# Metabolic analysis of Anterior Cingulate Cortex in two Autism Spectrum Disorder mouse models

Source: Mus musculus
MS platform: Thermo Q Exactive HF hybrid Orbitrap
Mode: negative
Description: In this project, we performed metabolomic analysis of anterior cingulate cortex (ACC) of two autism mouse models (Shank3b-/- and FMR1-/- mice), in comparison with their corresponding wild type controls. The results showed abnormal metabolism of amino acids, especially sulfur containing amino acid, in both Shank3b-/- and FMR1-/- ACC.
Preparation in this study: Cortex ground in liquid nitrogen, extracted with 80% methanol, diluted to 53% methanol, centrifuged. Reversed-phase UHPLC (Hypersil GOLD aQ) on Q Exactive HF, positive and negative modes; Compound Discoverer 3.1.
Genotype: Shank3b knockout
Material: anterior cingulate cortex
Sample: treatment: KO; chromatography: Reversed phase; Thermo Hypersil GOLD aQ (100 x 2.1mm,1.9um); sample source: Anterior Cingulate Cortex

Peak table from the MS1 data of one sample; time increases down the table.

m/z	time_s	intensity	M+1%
217.004	151	7.8e5	-
211.929	151	1.3e5	-
201.026	151	8.4e5	-
240.969	151	2.5e5	-
176.951	151	2.0e5	-
116.931	151	1.9e5	-
220.961	152	4.2e5	-
447.904	152	2.7e5	-
176.961	152	1.1e5	-
393.964	152	1.1e5	-
410.939	152	2.9e5	-
116.953	153	2.0e5	-
356.908	153	2.4e5	-
318.029	153	1.1e5	-
221.959	154	8.9e5	6
235.988	155	2.4e5	-
234.990	155	1.5e5	-
236.040	155	2.9e5	-
235.041	155	1.8e5	-
235.985	156	2.3e5	-
234.987	156	1.6e5	-
235.912	156	2.0e5	-
234.915	156	1.3e5	-
116.907	157	1.8e5	-
166.051	158	1.2e5	-
116.932	158	2.3e5	-
211.920	159	4.0e5	-
236.042	159	2.8e5	-
235.044	159	1.8e5	-
174.955	160	5.1e5	-
476.094	160	2.2e5	-
448.901	160	2.9e5	-
373.918	160	1.2e5	-
236.037	161	2.5e5	-
235.039	161	1.5e5	-
236.043	162	2.2e5	-
116.953	162	1.5e5	-
235.044	162	1.4e5	-
116.951	163	1.9e5	-
116.932	163	2.0e5	-
235.906	164	2.6e5	19
234.908	164	1.6e5	-
235.912	164	2.3e5	-
234.914	164	1.5e5	-
271.941	165	9.6e5	-
208.951	165	5.4e5	-
116.907	165	2.0e5	-
116.952	166	1.9e5	-
236.036	167	2.1e5	-
116.951	167	1.4e5	-
235.038	167	1.3e5	-
236.042	168	2.3e5	-
235.044	168	1.4e5	-
235.909	172	2.7e5	-
234.912	172	1.7e5	-
236.043	172	2.6e5	-
235.044	172	1.6e5	-
202.027	172	1.1e5	-
234.990	173	1.3e5	-
167.930	173	1.0e5	-
229.931	174	2.1e5	-
116.953	175	2.0e5	-
235.042	175	1.7e5	-
116.907	175	1.7e5	-
116.924	176	2.3e5	-
101.061	177	5.0e5	-
279.234	178	5.1e5	-
116.931	179	2.3e5	-
116.951	179	2.1e5	-
266.997	180	3.5e5	-
267.157	181	3.1e5	13
116.907	181	2.1e5	-
267.061	181	1.8e5	-
268.071	182	2.8e5	-
116.952	183	2.2e5	-
267.157	183	2.9e5	-
236.043	183	2.0e5	-
235.045	183	1.2e5	-
121.030	184	6.7e5	-
281.249	184	6.4e5	-
116.923	184	3.1e5	-
235.913	185	1.1e5	-
116.906	185	2.4e5	-
268.071	186	3.1e5	-
267.150	187	3.4e5	-
116.951	187	2.1e5	-
235.039	187	1.4e5	-
234.962	187	1.1e5	-
266.994	187	4.1e5	-
235.907	187	2.5e5	-
234.909	187	1.6e5	-
236.043	188	2.0e5	-
143.072	188	2.3e5	-
114.934	189	7.6e5	-
235.988	189	1.8e5	-
116.952	189	2.6e5	-
235.913	189	1.2e5	-
236.040	190	2.6e5	-
235.042	190	1.6e5	-
235.904	190	1.0e5	-
267.047	190	1.1e5	-
116.931	190	3.0e5	-
267.096	190	1.8e5	-
592.074	191	2.2e5	-
196.903	191	1.3e5	-
269.079	192	5.3e5	-
445.032	192	6.2e5	-
267.157	192	3.2e5	-
411.007	192	1.8e5	21
234.912	192	1.6e5	-
384.013	193	7.6e5	-
135.032	193	5.6e5	7
349.077	193	5.4e5	-
268.071	193	4.2e5	-
383.015	193	3.7e5	-
116.935	193	1.3e5	-
591.075	193	1.1e5	-
330.070	193	2.1e5	-
240.871	193	1.5e5	-
429.021	193	1.4e5	-
192.912	193	1.3e5	-
501.950	193	1.2e5	46
535.155	194	7.9e5	24
500.952	194	1.6e5	-
365.051	194	1.1e5	-
116.921	194	3.4e5	-
385.011	194	2.2e5	-
446.035	194	1.4e5	-
366.999	194	4.7e5	-
392.996	194	1.9e5	21
499.954	194	1.6e5	-
303.051	194	1.1e5	-
235.045	195	1.3e5	-
195.906	196	3.6e5	-
316.891	196	2.3e5	-
116.953	196	2.3e5	-
430.019	196	1.7e5	-
550.167	196	1.6e5	25
116.921	196	3.2e5	-
116.907	196	2.3e5	-
267.100	197	1.2e5	-
266.992	197	3.4e5	10
235.906	197	2.0e5	-
234.909	197	1.3e5	-
204.904	198	1.0e5	-
235.909	198	2.5e5	-
116.906	198	2.4e5	-
267.157	198	2.4e5	13
234.912	198	1.6e5	-
267.148	198	1.7e5	-
116.953	198	2.3e5	-
236.042	199	2.4e5	-
116.907	199	2.2e5	-
266.992	200	2.4e5	-
235.905	200	1.9e5	-
234.908	200	1.2e5	-
235.912	201	1.7e5	-
116.931	202	2.3e5	-
266.992	202	1.3e5	-
236.036	203	2.0e5	-
235.906	204	1.9e5	-
116.905	204	1.7e5	-
234.908	204	1.2e5	-
116.952	205	2.0e5	-
234.915	205	1.1e5	-
116.906	206	2.3e5	-
134.048	206	2.2e5	-
399.024	207	2.1e5	-
235.992	207	1.1e5	-
283.089	207	4.6e5	14
116.931	207	2.3e5	-
234.989	207	1.3e5	-
285.889	207	1.9e5	-
235.045	207	1.2e5	-
116.952	208	2.0e5	-
234.914	208	1.2e5	-
235.912	209	1.9e5	-
235.041	209	1.6e5	-
398.026	209	1.6e5	-
235.904	209	1.3e5	-
116.952	210	2.0e5	-
365.136	210	2.9e5	-
236.036	210	1.8e5	-
235.038	210	1.1e5	-
116.906	211	2.0e5	-
116.923	212	2.1e5	-
236.043	213	1.7e5	-
259.131	214	1.5e5	-
236.039	217	2.6e5	-
235.041	217	1.6e5	-
116.952	217	1.9e5	-
236.037	219	2.1e5	-
116.932	219	1.8e5	-
116.953	220	1.7e5	-
236.043	220	1.5e5	-
235.044	220	1.1e5	-
235.907	220	2.3e5	-
234.915	221	1.1e5	-
235.912	222	1.8e5	-
234.908	223	1.4e5	-
